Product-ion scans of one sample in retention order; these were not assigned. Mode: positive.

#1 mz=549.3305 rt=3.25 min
337.104 [100%]
133.084 [36%]
89.055 [32%]
338.106 [19%]
177.110 [18%]
146.091 [18%]
188.103 [15%]
166.088 [15%]
233.078 [14%]
102.063 [12%]
124.076 [11%]
144.073 [9%]
199.127 [7%]
80.050 [7%]

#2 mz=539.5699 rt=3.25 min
133.083 [100%]
177.110 [74%]
89.054 [53%]
124.077 [50%]
166.087 [37%]
102.063 [29%]
146.091 [29%]
103.034 [20%]
155.098 [19%]
537.292 [18%]
232.131 [18%]
190.118 [18%]
199.123 [17%]
537.346 [17%]

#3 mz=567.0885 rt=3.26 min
133.083 [100%]
177.110 [68%]
89.055 [68%]
155.097 [41%]
146.090 [38%]
124.077 [34%]
221.138 [29%]
102.064 [23%]
199.124 [21%]
168.105 [21%]
188.103 [16%]
80.049 [16%]
144.076 [13%]
565.315 [11%]

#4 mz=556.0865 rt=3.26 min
133.083 [100%]
89.055 [87%]
177.110 [64%]
124.077 [57%]
80.050 [40%]
221.138 [38%]
102.062 [36%]
554.301 [31%]
146.089 [30%]
166.086 [23%]
155.098 [22%]
265.162 [22%]
190.122 [21%]
553.313 [20%]

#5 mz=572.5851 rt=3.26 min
89.055 [100%]
177.111 [86%]
133.083 [80%]
570.310 [52%]
124.078 [46%]
166.087 [38%]
188.100 [36%]
210.113 [35%]
199.124 [31%]
365.133 [29%]
155.099 [25%]
232.129 [24%]
337.108 [24%]
87.038 [23%]

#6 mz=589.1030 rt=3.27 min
133.083 [100%]
177.110 [96%]
89.055 [68%]
124.077 [37%]
146.091 [34%]
199.124 [32%]
155.096 [31%]
102.063 [31%]
221.138 [22%]
168.105 [19%]
243.150 [14%]
87.039 [13%]
80.048 [12%]
144.074 [11%]

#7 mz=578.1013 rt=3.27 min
133.083 [100%]
177.111 [62%]
89.055 [52%]
124.078 [36%]
146.091 [26%]
221.139 [24%]
155.096 [22%]
365.138 [22%]
199.123 [21%]
102.063 [19%]
337.107 [17%]
80.049 [17%]
144.074 [17%]
87.039 [13%]

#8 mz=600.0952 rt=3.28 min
133.083 [100%]
177.111 [68%]
89.055 [57%]
146.092 [34%]
199.123 [29%]
124.076 [28%]
102.062 [25%]
155.097 [23%]
221.137 [21%]
600.087 [21%]
168.104 [19%]
80.050 [15%]
131.066 [12%]
87.039 [11%]

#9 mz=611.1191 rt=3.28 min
133.083 [100%]
177.110 [90%]
89.055 [58%]
146.091 [38%]
102.063 [36%]
124.078 [32%]
155.097 [32%]
221.137 [32%]
199.123 [24%]
168.106 [20%]
80.048 [15%]
188.101 [14%]
87.038 [13%]
265.165 [13%]

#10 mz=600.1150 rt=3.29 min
133.083 [100%]
177.110 [68%]
89.055 [63%]
146.091 [38%]
102.064 [35%]
155.097 [33%]
124.077 [30%]
221.137 [25%]
199.123 [25%]
87.041 [17%]
188.104 [15%]
166.090 [14%]
131.067 [14%]
168.103 [13%]

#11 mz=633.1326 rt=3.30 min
133.082 [100%]
177.110 [68%]
89.055 [51%]
124.078 [35%]
221.137 [35%]
155.098 [34%]
188.101 [22%]
102.064 [20%]
243.151 [19%]
87.040 [18%]
199.126 [17%]
166.088 [15%]
146.092 [14%]
131.066 [14%]

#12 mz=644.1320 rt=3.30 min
133.083 [100%]
177.110 [79%]
89.055 [71%]
155.097 [33%]
124.077 [33%]
102.064 [32%]
221.137 [30%]
199.124 [29%]
146.092 [24%]
168.105 [21%]
188.101 [16%]
144.074 [15%]
243.149 [14%]
265.165 [13%]

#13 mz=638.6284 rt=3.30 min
133.083 [100%]
177.111 [71%]
89.055 [57%]
146.092 [33%]
188.102 [33%]
166.088 [32%]
144.073 [31%]
102.063 [30%]
124.077 [30%]
221.136 [28%]
210.114 [25%]
80.051 [24%]
199.124 [21%]
87.040 [19%]

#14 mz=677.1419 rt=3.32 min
133.083 [100%]
177.110 [87%]
89.055 [67%]
221.138 [46%]
124.077 [44%]
146.091 [33%]
199.124 [32%]
155.097 [29%]
102.063 [25%]
144.074 [21%]
188.102 [21%]
168.104 [21%]
87.038 [19%]
166.087 [18%]

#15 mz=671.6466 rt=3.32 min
133.083 [100%]
89.055 [70%]
177.112 [51%]
124.077 [42%]
221.136 [32%]
210.116 [30%]
166.089 [29%]
102.064 [27%]
188.101 [26%]
155.097 [22%]
232.130 [18%]
144.072 [17%]
87.038 [16%]
199.122 [16%]

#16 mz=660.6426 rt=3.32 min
133.083 [100%]
177.109 [68%]
89.055 [68%]
166.087 [35%]
124.078 [32%]
155.096 [31%]
144.074 [31%]
221.140 [30%]
210.113 [29%]
658.361 [24%]
168.105 [23%]
102.063 [22%]
188.102 [22%]
221.119 [22%]

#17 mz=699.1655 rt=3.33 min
133.083 [100%]
177.110 [86%]
89.055 [63%]
221.139 [46%]
124.078 [34%]
199.125 [27%]
146.091 [23%]
102.063 [22%]
155.096 [22%]
166.088 [22%]
168.104 [22%]
243.151 [20%]
188.102 [15%]
190.120 [14%]

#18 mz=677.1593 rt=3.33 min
133.082 [100%]
177.111 [75%]
89.055 [68%]
221.137 [39%]
124.077 [33%]
199.124 [27%]
365.137 [27%]
146.092 [22%]
102.062 [20%]
265.164 [20%]
337.109 [20%]
155.098 [18%]
80.049 [17%]
243.152 [14%]

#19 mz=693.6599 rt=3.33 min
133.083 [100%]
89.055 [85%]
177.110 [85%]
221.136 [47%]
199.123 [36%]
166.088 [34%]
124.078 [30%]
188.100 [30%]
144.074 [26%]
155.098 [25%]
146.091 [23%]
210.114 [23%]
232.127 [23%]
168.105 [20%]

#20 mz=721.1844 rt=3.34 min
133.083 [100%]
177.111 [88%]
89.055 [63%]
221.137 [37%]
199.124 [31%]
155.097 [31%]
124.077 [30%]
146.092 [26%]
102.063 [25%]
243.152 [23%]
168.104 [19%]
87.039 [18%]
719.667 [14%]
166.088 [13%]

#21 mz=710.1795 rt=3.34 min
133.083 [100%]
177.110 [76%]
89.055 [37%]
221.137 [30%]
155.096 [25%]
146.092 [24%]
124.078 [21%]
199.123 [20%]
243.152 [17%]
144.074 [16%]
117.086 [15%]
265.165 [15%]
87.038 [14%]
190.120 [13%]

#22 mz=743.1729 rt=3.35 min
133.083 [100%]
177.110 [84%]
89.055 [75%]
743.171 [72%]
221.137 [41%]
146.091 [33%]
124.077 [24%]
199.123 [22%]
155.096 [21%]
168.105 [20%]
265.164 [19%]
243.150 [17%]
144.074 [17%]
741.417 [16%]

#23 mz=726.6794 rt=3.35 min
177.111 [100%]
133.083 [96%]
89.055 [58%]
221.139 [52%]
146.092 [42%]
144.074 [36%]
102.064 [33%]
188.101 [31%]
265.166 [29%]
155.094 [29%]
199.126 [27%]
168.107 [26%]
232.130 [26%]
166.088 [26%]

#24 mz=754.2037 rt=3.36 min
133.082 [100%]
177.110 [78%]
221.137 [51%]
89.055 [47%]
199.124 [35%]
155.096 [30%]
124.078 [26%]
146.091 [25%]
243.150 [24%]
168.104 [21%]
265.164 [17%]
752.684 [16%]
117.088 [14%]
309.187 [13%]

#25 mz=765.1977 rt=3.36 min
133.083 [100%]
177.110 [88%]
89.054 [61%]
221.137 [55%]
199.124 [39%]
124.078 [28%]
265.164 [28%]
763.692 [27%]
243.151 [24%]
155.095 [22%]
146.091 [21%]
188.102 [18%]
166.088 [17%]
102.064 [16%]

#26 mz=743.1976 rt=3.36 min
133.082 [100%]
177.110 [54%]
89.055 [42%]
199.124 [24%]
124.077 [23%]
221.139 [22%]
146.091 [21%]
243.151 [18%]
265.164 [16%]
155.097 [15%]
87.040 [14%]
168.107 [14%]
102.063 [13%]
166.090 [13%]

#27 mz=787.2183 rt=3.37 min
133.083 [100%]
177.110 [79%]
89.055 [55%]
221.136 [39%]
168.105 [28%]
243.151 [25%]
155.097 [23%]
124.077 [23%]
785.695 [21%]
265.168 [21%]
102.063 [20%]
87.039 [20%]
146.091 [19%]
199.124 [18%]

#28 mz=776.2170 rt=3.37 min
133.082 [100%]
177.111 [72%]
89.055 [60%]
221.138 [34%]
155.096 [28%]
102.064 [27%]
443.198 [24%]
146.091 [24%]
243.151 [23%]
124.078 [19%]
774.689 [19%]
199.125 [17%]
188.099 [16%]
265.168 [16%]

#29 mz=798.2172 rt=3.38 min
177.110 [100%]
133.083 [95%]
89.055 [66%]
221.137 [57%]
243.150 [39%]
199.124 [34%]
796.714 [33%]
124.078 [32%]
265.165 [28%]
102.064 [27%]
146.092 [25%]
155.097 [22%]
188.100 [21%]
166.088 [18%]

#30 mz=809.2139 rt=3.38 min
133.083 [100%]
809.211 [94%]
177.111 [84%]
89.055 [54%]
221.137 [34%]
124.077 [31%]
199.124 [28%]
155.097 [27%]
265.165 [26%]
243.151 [24%]
807.707 [20%]
146.091 [20%]
168.105 [18%]
166.089 [16%]

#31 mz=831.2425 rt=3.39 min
133.083 [100%]
177.110 [76%]
89.054 [46%]
146.091 [42%]
265.164 [42%]
221.138 [41%]
243.150 [25%]
199.123 [25%]
124.077 [25%]
102.064 [24%]
829.733 [22%]
87.039 [20%]
210.114 [20%]
155.096 [19%]

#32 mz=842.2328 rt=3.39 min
842.228 [100%]
133.083 [87%]
177.110 [59%]
89.056 [49%]
221.136 [36%]
840.728 [34%]
199.124 [27%]
166.089 [21%]
265.164 [20%]
155.096 [20%]
146.089 [16%]
168.105 [16%]
87.039 [15%]
188.101 [14%]

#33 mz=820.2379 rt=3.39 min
133.083 [100%]
177.110 [73%]
89.055 [56%]
146.091 [44%]
124.078 [37%]
221.138 [35%]
818.721 [31%]
243.152 [29%]
102.063 [28%]
199.123 [27%]
166.088 [26%]
155.098 [22%]
265.159 [21%]
254.141 [20%]

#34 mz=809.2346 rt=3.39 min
133.082 [100%]
177.110 [66%]
89.054 [58%]
199.125 [34%]
221.136 [34%]
124.078 [31%]
243.151 [29%]
265.167 [28%]
146.090 [23%]
155.098 [23%]
102.064 [20%]
309.188 [17%]
168.105 [16%]
807.693 [14%]

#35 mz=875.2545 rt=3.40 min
875.247 [100%]
133.083 [85%]
177.111 [72%]
89.055 [69%]
221.136 [30%]
166.089 [26%]
155.097 [25%]
188.101 [22%]
146.092 [20%]
102.063 [18%]
175.097 [18%]
265.162 [16%]
117.086 [15%]
199.123 [15%]

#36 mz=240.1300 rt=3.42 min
163.073 [100%]
105.029 [24%]
117.087 [11%]
164.077 [9%]

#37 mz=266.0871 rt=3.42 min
253.017 [100%]
163.074 [49%]
105.031 [35%]
251.026 [23%]
254.021 [21%]
182.972 [20%]
207.031 [17%]
209.026 [17%]
200.984 [14%]
194.969 [13%]
196.958 [12%]
249.142 [12%]
165.088 [10%]
241.015 [10%]

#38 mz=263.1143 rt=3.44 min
261.109 [100%]
263.113 [29%]

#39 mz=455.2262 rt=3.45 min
455.229 [100%]
334.095 [16%]
133.084 [9%]
296.098 [8%]
453.177 [8%]
149.056 [7%]
89.053 [6%]
261.107 [6%]
245.135 [4%]
177.119 [4%]
267.117 [4%]
282.123 [4%]
324.794 [4%]
425.198 [4%]

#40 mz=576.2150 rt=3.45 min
337.104 [100%]
133.082 [62%]
89.054 [44%]
124.077 [43%]
177.111 [40%]
261.108 [38%]
146.091 [35%]
102.063 [20%]
338.107 [20%]
221.137 [18%]
155.098 [16%]
87.039 [15%]
80.048 [13%]
188.102 [12%]

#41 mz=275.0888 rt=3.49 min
275.088 [100%]
102.090 [4%]
157.076 [4%]
135.113 [4%]
244.137 [4%]
264.113 [4%]
237.179 [3%]
213.167 [3%]
229.077 [3%]
245.127 [3%]
273.166 [3%]
175.043 [3%]
255.029 [3%]
181.068 [3%]

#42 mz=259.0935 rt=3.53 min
259.094 [100%]

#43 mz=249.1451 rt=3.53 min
249.148 [100%]
232.077 [11%]
233.113 [10%]
231.110 [8%]
197.008 [7%]
221.118 [7%]
150.098 [7%]
177.006 [6%]
194.908 [6%]
153.089 [6%]

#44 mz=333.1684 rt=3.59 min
333.166 [100%]
149.057 [74%]
185.118 [22%]
150.057 [16%]
331.186 [16%]
279.209 [12%]
231.093 [11%]
295.255 [11%]
290.142 [10%]
314.268 [10%]
253.132 [10%]
209.091 [9%]
190.026 [9%]
269.146 [9%]

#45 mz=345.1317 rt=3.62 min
345.127 [100%]
163.071 [55%]
226.122 [11%]
105.028 [10%]
343.236 [9%]
240.230 [8%]
233.079 [8%]
164.076 [8%]
167.076 [7%]
245.143 [7%]
155.067 [7%]
308.219 [7%]
226.216 [6%]
247.886 [6%]

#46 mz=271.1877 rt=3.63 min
271.187 [100%]
249.134 [13%]
149.066 [6%]
240.228 [5%]
192.134 [4%]
246.984 [4%]
250.036 [4%]
119.078 [3%]
176.962 [3%]
240.817 [3%]
212.977 [3%]
240.126 [3%]
234.197 [3%]
258.136 [2%]

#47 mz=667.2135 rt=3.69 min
353.099 [100%]
337.105 [56%]
354.103 [25%]
338.108 [12%]
665.452 [6%]
89.052 [4%]
231.092 [3%]
664.285 [3%]
339.113 [3%]
369.194 [3%]

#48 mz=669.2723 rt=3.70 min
669.276 [100%]
609.257 [25%]
353.101 [22%]
354.105 [9%]
610.254 [9%]
337.105 [8%]
338.109 [8%]
549.227 [8%]
550.237 [7%]
227.140 [5%]
489.218 [4%]
611.262 [4%]
490.208 [4%]
347.179 [3%]

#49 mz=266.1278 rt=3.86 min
140.006 [100%]
219.050 [87%]
163.003 [59%]
178.997 [51%]
210.069 [50%]
149.058 [41%]
168.034 [37%]
251.207 [36%]
135.117 [34%]
154.001 [34%]
182.025 [31%]
200.074 [29%]
164.011 [28%]
201.052 [27%]

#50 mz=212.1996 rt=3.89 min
212.199 [100%]
149.057 [13%]
105.030 [3%]
170.153 [1%]
123.113 [1%]
134.045 [1%]
154.084 [1%]
203.080 [1%]

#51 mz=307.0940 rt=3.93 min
307.094 [100%]
305.155 [10%]
204.110 [4%]
236.097 [3%]
136.080 [3%]
267.119 [3%]
304.675 [3%]
291.096 [3%]
171.026 [3%]
207.122 [3%]
240.133 [3%]
263.089 [3%]
264.162 [3%]
271.000 [3%]

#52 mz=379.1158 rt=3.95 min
379.114 [100%]
377.197 [8%]
350.181 [8%]
265.139 [8%]
247.947 [6%]
329.716 [6%]
377.260 [6%]
231.100 [5%]
245.111 [5%]
377.300 [5%]
171.011 [5%]
222.116 [5%]
280.032 [5%]
350.133 [5%]

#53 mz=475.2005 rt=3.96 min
149.057 [100%]
163.073 [56%]
117.088 [31%]
150.059 [27%]
415.186 [20%]
193.084 [17%]
473.285 [14%]
261.108 [11%]
473.253 [10%]
207.068 [9%]
233.080 [9%]
459.309 [9%]
173.131 [8%]
234.108 [8%]

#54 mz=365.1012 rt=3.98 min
365.099 [100%]
99.038 [3%]
363.172 [3%]
179.106 [2%]
195.124 [2%]
111.063 [2%]
279.125 [2%]
209.113 [2%]
346.276 [2%]
215.105 [2%]
289.074 [2%]
95.099 [2%]
241.150 [2%]
363.218 [2%]

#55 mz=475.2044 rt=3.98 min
475.210 [100%]
163.074 [33%]
473.273 [18%]
415.186 [15%]
149.022 [13%]
262.110 [10%]
131.081 [10%]
173.133 [9%]
361.112 [8%]
473.327 [8%]
261.103 [8%]
377.175 [7%]
291.164 [7%]
361.057 [7%]

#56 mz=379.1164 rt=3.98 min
379.115 [100%]
377.230 [9%]
361.283 [7%]
377.191 [6%]
363.214 [5%]
272.142 [5%]
233.104 [4%]
195.058 [4%]
226.016 [4%]
250.036 [4%]
225.102 [4%]
237.080 [4%]
245.061 [4%]
118.072 [3%]

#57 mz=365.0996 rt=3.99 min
365.103 [100%]
180.988 [8%]
243.101 [4%]
363.219 [4%]
149.057 [3%]
198.999 [3%]
136.041 [3%]
363.250 [3%]
115.974 [2%]
137.094 [2%]
234.083 [2%]
324.119 [2%]
279.253 [2%]
297.104 [2%]

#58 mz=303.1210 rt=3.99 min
303.120 [100%]
240.230 [37%]
241.241 [14%]
283.240 [11%]
301.262 [8%]
133.097 [7%]
179.102 [7%]
183.080 [7%]
215.021 [7%]
295.695 [6%]
227.104 [5%]
209.174 [5%]
178.067 [5%]
267.215 [5%]

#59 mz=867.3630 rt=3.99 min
867.361 [100%]
807.342 [21%]
747.330 [11%]
808.340 [7%]
809.351 [5%]
865.532 [5%]
687.287 [4%]
749.331 [4%]
823.320 [4%]
149.058 [4%]
178.069 [4%]
365.210 [3%]
472.253 [3%]
762.838 [3%]

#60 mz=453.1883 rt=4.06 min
453.188 [100%]
214.096 [3%]
413.192 [3%]
451.269 [3%]
397.145 [3%]
417.343 [3%]
294.717 [3%]
433.249 [3%]
341.161 [3%]
383.217 [3%]
149.059 [3%]
179.048 [3%]
244.217 [3%]
236.114 [2%]

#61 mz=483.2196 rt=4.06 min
483.221 [100%]
225.110 [42%]
481.208 [19%]
125.096 [11%]
284.113 [11%]
362.223 [11%]
463.725 [11%]
165.089 [10%]
365.140 [10%]
205.080 [10%]
293.207 [10%]
285.135 [9%]
413.732 [9%]
441.677 [9%]

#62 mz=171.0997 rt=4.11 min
129.051 [100%]
111.040 [64%]
101.056 [55%]
147.062 [38%]
83.045 [8%]
130.056 [7%]
102.059 [4%]
140.110 [4%]

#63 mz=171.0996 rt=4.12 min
129.051 [100%]
101.055 [73%]
111.039 [58%]
147.063 [26%]
83.045 [16%]
130.052 [7%]

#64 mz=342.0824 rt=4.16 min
149.057 [100%]
283.026 [94%]
105.029 [81%]
239.000 [22%]
342.083 [15%]
265.014 [12%]
285.028 [10%]
281.030 [9%]
284.028 [9%]
150.061 [8%]
106.032 [7%]
163.076 [7%]
340.114 [6%]
212.984 [6%]

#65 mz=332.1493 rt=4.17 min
149.057 [100%]
150.061 [10%]
269.267 [8%]
105.029 [4%]

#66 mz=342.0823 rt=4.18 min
149.057 [100%]
105.029 [89%]
283.026 [88%]
265.015 [21%]
342.082 [14%]
238.999 [14%]
284.029 [13%]
150.060 [11%]
163.072 [10%]
285.028 [6%]
281.031 [6%]
212.981 [6%]
220.989 [6%]
182.972 [5%]

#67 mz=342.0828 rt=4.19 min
149.057 [100%]
283.026 [97%]
105.030 [88%]
163.076 [24%]
285.023 [17%]
265.013 [15%]
342.081 [12%]
238.996 [10%]
150.060 [9%]
340.119 [8%]
284.024 [7%]
257.010 [5%]
281.028 [5%]
106.033 [4%]

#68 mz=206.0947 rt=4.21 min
206.094 [100%]
105.029 [15%]
106.034 [9%]
197.011 [8%]
146.035 [7%]
178.999 [7%]
204.056 [5%]
119.045 [4%]
104.045 [4%]
195.050 [4%]
179.086 [4%]
175.054 [4%]
128.043 [3%]
170.952 [3%]

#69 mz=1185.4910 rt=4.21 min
1185.493 [100%]
1125.475 [9%]
945.406 [3%]
1126.481 [3%]
1127.479 [3%]
1065.458 [3%]
765.349 [2%]
1005.434 [2%]
503.269 [1%]
885.391 [1%]
683.354 [1%]
1006.422 [1%]
1068.465 [1%]
1066.474 [1%]

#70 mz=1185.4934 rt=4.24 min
1185.492 [100%]
1125.463 [7%]
1126.474 [3%]
1065.455 [2%]
1066.463 [2%]
1067.448 [1%]
1005.399 [1%]
1181.538 [1%]
945.401 [1%]
671.476 [1%]
413.240 [1%]
829.398 [1%]
1066.389 [1%]
825.387 [1%]

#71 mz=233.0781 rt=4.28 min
233.078 [100%]
129.051 [40%]
130.054 [31%]
172.106 [14%]
147.067 [9%]
124.949 [8%]
171.098 [8%]
131.056 [6%]
121.028 [6%]
210.100 [6%]
159.080 [6%]
101.055 [5%]
148.066 [4%]
105.036 [4%]

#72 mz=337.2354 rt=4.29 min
337.237 [100%]
335.217 [11%]

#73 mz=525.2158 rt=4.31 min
525.209 [100%]
305.098 [11%]
251.124 [7%]
409.125 [5%]
523.344 [5%]
177.111 [4%]
295.229 [4%]
189.015 [4%]
410.124 [4%]
212.063 [3%]
254.147 [3%]
357.197 [3%]
404.168 [3%]
471.336 [3%]

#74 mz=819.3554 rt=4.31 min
819.353 [100%]
760.326 [11%]
759.332 [8%]
265.175 [7%]
263.084 [7%]
816.460 [6%]
757.620 [6%]
247.078 [5%]
815.475 [5%]
177.109 [5%]
168.993 [5%]
326.739 [5%]
133.080 [5%]
683.134 [5%]

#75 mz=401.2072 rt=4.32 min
401.206 [100%]
345.146 [5%]
271.074 [4%]
355.070 [3%]
368.005 [3%]
115.956 [3%]
151.038 [3%]
345.121 [3%]
399.291 [2%]
399.130 [2%]
235.108 [2%]
351.212 [2%]
282.281 [2%]
316.981 [2%]

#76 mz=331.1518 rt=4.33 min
331.151 [100%]
149.057 [29%]
163.074 [24%]
268.261 [16%]
289.107 [7%]
119.045 [6%]
269.266 [4%]
120.057 [3%]
329.324 [3%]
91.049 [3%]
163.038 [2%]
285.241 [2%]
151.054 [2%]
169.115 [2%]

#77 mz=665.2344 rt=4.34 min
351.120 [100%]
337.105 [66%]
352.125 [22%]
133.083 [15%]
338.111 [9%]
339.109 [5%]
199.129 [5%]
221.138 [5%]
124.077 [5%]
663.440 [5%]
227.196 [3%]
228.202 [3%]
166.084 [3%]
144.073 [3%]

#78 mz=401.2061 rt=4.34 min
401.208 [100%]
179.006 [10%]
181.092 [8%]
289.083 [7%]
399.136 [7%]
96.049 [7%]
193.072 [7%]
282.077 [7%]
300.175 [7%]
347.128 [7%]
345.160 [6%]
391.271 [6%]
249.161 [6%]
378.004 [6%]

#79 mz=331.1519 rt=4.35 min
149.057 [100%]
331.151 [92%]
163.073 [90%]
119.044 [37%]
268.261 [31%]
269.269 [16%]
329.315 [14%]
164.080 [13%]
105.030 [11%]
120.048 [9%]
290.108 [7%]
125.093 [6%]
150.058 [6%]
289.103 [5%]

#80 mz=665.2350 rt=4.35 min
351.120 [100%]
337.104 [63%]
352.123 [24%]
338.109 [11%]
177.109 [10%]
89.054 [8%]
309.282 [6%]
133.083 [5%]
339.111 [4%]
168.106 [4%]
146.090 [3%]
210.115 [3%]
663.426 [3%]
124.077 [3%]

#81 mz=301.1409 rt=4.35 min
301.140 [100%]
282.277 [19%]
299.186 [17%]
163.150 [12%]
253.211 [11%]
240.231 [11%]
125.090 [6%]
245.225 [6%]
257.080 [6%]
224.888 [6%]
234.076 [6%]
253.271 [6%]
109.096 [6%]
223.032 [6%]

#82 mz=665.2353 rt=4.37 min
351.120 [100%]
337.104 [80%]
663.426 [49%]
177.112 [35%]
309.278 [31%]
352.121 [28%]
133.084 [28%]
355.151 [22%]
89.056 [22%]
221.135 [21%]
227.197 [20%]
124.077 [18%]
166.089 [17%]
663.671 [16%]

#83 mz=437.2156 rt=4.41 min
437.212 [100%]
435.232 [17%]
435.173 [11%]
155.068 [10%]
121.096 [10%]
265.080 [10%]
377.244 [10%]
381.152 [10%]
419.174 [9%]
160.988 [8%]
245.119 [8%]
222.987 [8%]
167.078 [7%]
336.290 [7%]

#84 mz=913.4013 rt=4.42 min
913.404 [100%]
309.280 [23%]
355.190 [9%]
133.086 [9%]
713.349 [9%]
177.103 [8%]
910.531 [8%]
720.621 [7%]
811.379 [7%]
675.962 [7%]
709.749 [7%]
911.062 [7%]
911.531 [7%]
842.940 [7%]

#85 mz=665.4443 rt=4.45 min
665.444 [100%]
124.079 [24%]
144.075 [19%]
337.100 [16%]
177.111 [11%]
309.278 [11%]
133.084 [11%]
89.054 [10%]
146.091 [9%]
210.115 [7%]
365.150 [7%]
338.108 [6%]
221.117 [6%]
83.045 [6%]

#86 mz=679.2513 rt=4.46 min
337.104 [100%]
365.136 [60%]
338.107 [19%]
366.139 [15%]
676.399 [7%]
676.903 [4%]
335.218 [4%]
339.108 [4%]
677.410 [3%]

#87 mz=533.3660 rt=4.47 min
362.127 [100%]
533.367 [31%]
503.138 [17%]
363.131 [9%]
163.073 [7%]
521.146 [4%]
504.143 [4%]
364.123 [4%]

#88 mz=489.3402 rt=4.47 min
489.340 [100%]
487.328 [8%]
261.109 [4%]
371.234 [2%]
387.215 [2%]
338.040 [2%]
407.342 [2%]
204.089 [2%]
255.025 [2%]
233.175 [2%]
301.108 [2%]
144.071 [2%]
163.071 [2%]
280.239 [2%]

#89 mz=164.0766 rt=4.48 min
105.029 [100%]
164.077 [32%]
106.032 [11%]

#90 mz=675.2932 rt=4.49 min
365.136 [100%]
366.139 [24%]
333.146 [13%]
367.142 [3%]

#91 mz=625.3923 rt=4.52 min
622.029 [100%]
625.391 [61%]
623.032 [25%]
540.007 [5%]

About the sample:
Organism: Homo sapiens
Acquired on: maXis
Study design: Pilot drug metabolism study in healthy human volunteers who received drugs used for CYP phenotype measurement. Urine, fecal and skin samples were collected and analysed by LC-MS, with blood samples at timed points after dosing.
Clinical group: healthy
Material: skin
Dataset: DrugMetabolism
